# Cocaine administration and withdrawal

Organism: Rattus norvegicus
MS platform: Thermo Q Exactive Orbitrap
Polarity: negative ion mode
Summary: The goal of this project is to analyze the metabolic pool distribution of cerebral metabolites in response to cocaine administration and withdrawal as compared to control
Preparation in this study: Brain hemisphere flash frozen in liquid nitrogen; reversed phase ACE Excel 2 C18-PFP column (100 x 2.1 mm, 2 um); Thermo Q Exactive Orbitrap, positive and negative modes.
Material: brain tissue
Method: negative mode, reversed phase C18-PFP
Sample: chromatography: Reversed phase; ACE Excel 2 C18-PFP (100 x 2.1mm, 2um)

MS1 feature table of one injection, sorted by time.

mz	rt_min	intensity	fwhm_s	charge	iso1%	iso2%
772.5	5.52	7.4e3	3	-	-	-
533.6	5.52	4.9e4	3	-	-	-
861.4	5.52	4.3e4	3	-	-	-
588.3	5.52	3.4e4	2	-	-	-
481.4	5.52	3.3e4	2	-	-	-
237.3	5.52	2.8e4	2	-	-	-
620.7	5.52	2.7e4	2	-	-	-
810.5	5.52	2.4e4	3	-	-	-
395.2	5.52	2.0e4	3	-	-	-
619.9	5.52	1.9e4	4	-	-	-
267.2	5.52	1.8e4	2	-	-	-
633.0	5.52	1.7e4	3	-	-	-
161.1	5.52	1.4e4	2	-	-	-
913.2	5.52	1.2e4	6	-	-	-
221.3	5.52	1.2e4	3	-	-	-
197.1	5.52	1.2e4	3	-	-	-
159.1	5.52	1.1e4	3	-	-	-
569.5	5.52	1.0e4	4	-	-	-
880.2	5.52	1.0e4	4	-	-	-
374.6	5.52	9.2e3	4	-	-	-
809.2	5.52	9.1e3	5	-	-	-
172.3	5.52	7.7e3	3	-	-	-
843.4	5.52	6.1e3	2	-	-	-
849.4	5.53	4.4e4	5	-	-	-
660.8	5.53	3.0e4	4	-	-	-
518.4	5.53	2.6e4	3	-	-	-
709.3	5.53	1.9e4	3	-	-	-
360.2	5.53	1.7e4	1	-	-	-
384.3	5.53	1.6e4	3	-	-	-
824.6	5.53	1.4e4	2	-	-	-
905.3	5.53	1.2e4	3	-	-	-
754.6	5.53	9.4e3	3	-	-	-
868.0	5.53	8.6e3	1	-	-	-
135.0	5.53	6.8e3	3	-	-	-
380.5	5.54	5.0e4	3	-	-	-
761.6	5.54	4.7e4	5	-	-	-
403.4	5.54	4.6e4	2	1	38	-
435.4	5.54	4.6e4	3	-	-	-
902.6	5.54	4.1e4	3	-	-	-
893.2	5.54	3.0e4	4	-	-	-
899.6	5.54	2.9e4	4	-	-	-
917.0	5.54	2.8e4	3	-	-	-
956.6	5.54	2.6e4	3	-	-	-
891.1	5.54	2.6e4	5	-	-	-
894.7	5.54	2.4e4	2	-	-	-
958.8	5.54	2.3e4	2	-	-	-
199.2	5.54	2.0e4	2	-	-	-
373.2	5.54	1.7e4	3	-	-	-
976.8	5.54	1.5e4	2	-	-	-
95.0	5.54	1.4e4	2	-	-	-
702.8	5.54	1.2e4	5	-	-	-
541.8	5.54	1.1e4	1	-	-	-
350.4	5.54	8.0e3	1	-	-	-
405.4	5.54	2.5e4	3	-	-	-
869.3	5.54	2.1e4	2	1	71	-
921.3	5.54	1.8e4	3	-	-	-
183.2	5.54	1.4e4	2	-	-	-
372.2	5.54	1.2e4	2	-	-	-
773.8	5.54	1.0e4	3	-	-	-
797.2	5.54	8.1e3	4	-	-	-
181.0	5.54	6.6e3	2	-	-	-
603.1	5.55	5.2e4	3	-	-	-
898.0	5.55	4.0e4	3	-	-	-
448.5	5.55	2.2e4	2	-	-	-
524.4	5.55	1.9e4	2	-	-	-
864.2	5.55	1.9e4	3	-	-	-
879.4	5.55	1.5e4	3	-	-	-
727.8	5.55	1.2e4	3	-	-	-
991.9	5.55	9.9e3	3	-	-	-
938.2	5.55	9.6e3	3	-	-	-
397.4	5.55	9.2e3	3	-	-	-
800.6	5.55	9.0e3	2	-	-	-
398.3	5.55	7.7e3	2	-	-	-
678.7	5.55	7.5e3	3	-	-	-
165.0	5.55	6.2e3	3	-	-	-
592.0	5.55	3.1e4	2	-	-	-
565.4	5.55	2.3e4	2	-	-	-
464.4	5.55	2.1e4	2	-	-	-
627.2	5.55	2.0e4	2	-	-	-
582.7	5.55	1.1e4	4	-	-	-
185.0	5.55	9.9e3	4	-	-	-
975.8	5.55	8.5e3	3	-	-	-
739.6	5.55	8.0e3	2	-	-	-
818.1	5.55	7.6e3	2	-	-	-
756.2	5.55	5.8e3	3	-	-	-
929.3	5.56	2.7e4	2	-	-	-
915.3	5.56	2.6e4	4	-	-	-
585.1	5.56	2.0e4	3	-	-	-
597.5	5.56	1.7e4	5	-	-	-
113.0	5.56	1.6e4	5	-	-	-
868.7	5.56	1.5e4	4	-	-	-
922.6	5.56	1.3e4	3	-	-	-
419.2	5.56	1.0e4	4	-	-	-
593.5	5.56	9.4e3	3	-	-	-
429.3	5.57	3.5e4	2	-	-	-
438.2	5.57	2.4e4	2	-	-	-
701.7	5.57	2.2e4	7	-	-	-
595.3	5.57	8.3e3	3	-	-	-
239.1	5.57	6.1e3	2	-	-	-
846.8	5.57	5.2e4	3	-	-	-
717.7	5.57	5.1e4	2	-	-	-
977.2	5.57	4.2e4	3	1	60	-
640.9	5.57	2.9e4	1	-	-	-
328.7	5.57	2.6e4	1	-	-	-
667.9	5.57	2.5e4	3	1	42	-
790.7	5.57	2.1e4	5	-	-	-
949.4	5.57	1.8e4	2	-	-	-
155.3	5.57	1.8e4	2	-	-	-
731.7	5.57	1.6e4	2	-	-	-
227.2	5.57	1.6e4	5	-	-	-
510.5	5.57	1.3e4	2	-	-	-
392.0	5.57	1.2e4	3	-	-	-
806.5	5.57	1.1e4	4	-	-	-
385.3	5.57	8.6e3	3	-	-	-
651.5	5.58	5.4e4	2	-	-	-
459.4	5.58	4.6e4	2	-	-	-
764.7	5.58	3.8e4	1	-	-	-
373.3	5.58	3.6e4	2	-	-	-
964.8	5.58	3.4e4	2	-	-	-
573.4	5.58	3.3e4	3	-	-	-
416.4	5.58	3.0e4	1	-	-	-
827.6	5.58	2.9e4	5	-	-	-
763.9	5.58	2.8e4	4	-	-	-
857.3	5.58	2.3e4	2	-	-	-
933.0	5.58	2.2e4	3	-	-	-
722.6	5.58	1.3e4	4	-	-	-
941.5	5.58	1.3e4	7	-	-	-
731.0	5.58	1.2e4	2	-	-	-
493.3	5.58	1.1e4	2	-	-	-
410.2	5.58	9.6e3	2	-	-	-
145.0	5.58	7.9e3	5	-	-	-
362.9	5.59	5.3e4	4	-	-	-
523.4	5.59	2.4e4	2	-	-	-
457.2	5.59	1.6e4	4	-	-	-
811.6	5.59	1.3e4	5	-	-	-
401.1	5.59	1.0e4	5	-	-	-
650.7	5.59	9.7e3	6	-	-	-
560.4	5.59	4.0e4	4	-	-	-
534.4	5.59	3.4e4	2	-	-	-
409.6	5.59	3.0e4	2	-	-	-
619.5	5.59	3.0e4	4	-	-	-
891.9	5.59	2.5e4	3	-	-	-
572.4	5.59	1.6e4	4	-	-	-
777.6	5.59	1.6e4	3	-	-	-
665.9	5.59	1.3e4	5	-	-	-
733.5	5.59	9.2e3	3	-	-	-
623.6	5.59	6.2e3	7	-	-	-
792.4	5.60	5.4e4	2	1	21	-
930.6	5.60	5.3e4	4	-	-	-
738.4	5.60	4.7e4	4	-	-	-
277.4	5.60	4.2e4	3	-	-	-
730.4	5.60	3.5e4	3	-	-	-
539.5	5.60	3.4e4	4	-	-	-
681.5	5.60	3.3e4	2	-	-	-
612.2	5.60	3.3e4	4	-	-	-
673.8	5.60	2.8e4	2	-	-	-
810.9	5.60	2.7e4	4	-	-	-
543.3	5.60	2.7e4	3	-	-	-
576.1	5.60	2.6e4	3	-	-	-
719.6	5.60	2.5e4	6	-	-	-
625.1	5.60	2.4e4	3	-	-	-
843.8	5.60	2.2e4	4	-	-	-
774.6	5.60	2.2e4	3	-	-	-
586.3	5.60	2.2e4	3	-	-	-
950.3	5.60	2.0e4	3	-	-	-
672.4	5.60	2.0e4	4	-	-	-
460.5	5.60	1.7e4	8	-	-	-
383.1	5.60	1.4e4	4	-	-	-
912.5	5.61	5.0e4	3	-	-	-
325.2	5.61	3.3e4	6	-	-	-
241.3	5.61	3.2e4	3	-	-	-
671.8	5.61	3.0e4	2	-	-	-
184.2	5.61	3.0e4	2	-	-	-
859.5	5.61	3.0e4	3	-	-	-
115.0	5.61	2.9e4	6	-	-	-
904.3	5.61	2.9e4	2	1	68	-
399.4	5.61	2.8e4	4	-	-	-
415.2	5.61	2.7e4	7	-	-	-
173.1	5.61	2.4e4	3	-	-	-
143.0	5.61	2.3e4	3	-	-	-
631.2	5.61	2.2e4	3	-	-	-
481.3	5.61	1.8e4	3	-	-	-
186.9	5.61	1.8e4	3	-	-	-
455.3	5.61	1.7e4	1	-	-	-
674.4	5.61	1.5e4	3	-	-	-
466.4	5.61	1.3e4	4	-	-	-
249.3	5.61	5.5e4	2	-	-	-
632.7	5.61	5.5e4	2	-	-	-
555.4	5.61	4.8e4	3	-	-	-
686.9	5.61	4.8e4	2	-	-	-
649.7	5.61	4.1e4	4	-	-	-
655.7	5.61	3.7e4	4	-	-	-
526.3	5.61	3.7e4	2	1	42	-
879.0	5.61	3.6e4	3	-	-	-
353.5	5.61	3.1e4	6	-	-	-
417.4	5.61	2.3e4	2	-	-	-
747.5	5.61	2.0e4	2	-	-	-
250.3	5.61	1.9e4	3	-	-	-
570.6	5.61	1.6e4	3	-	-	-
844.5	5.61	1.3e4	6	-	-	-
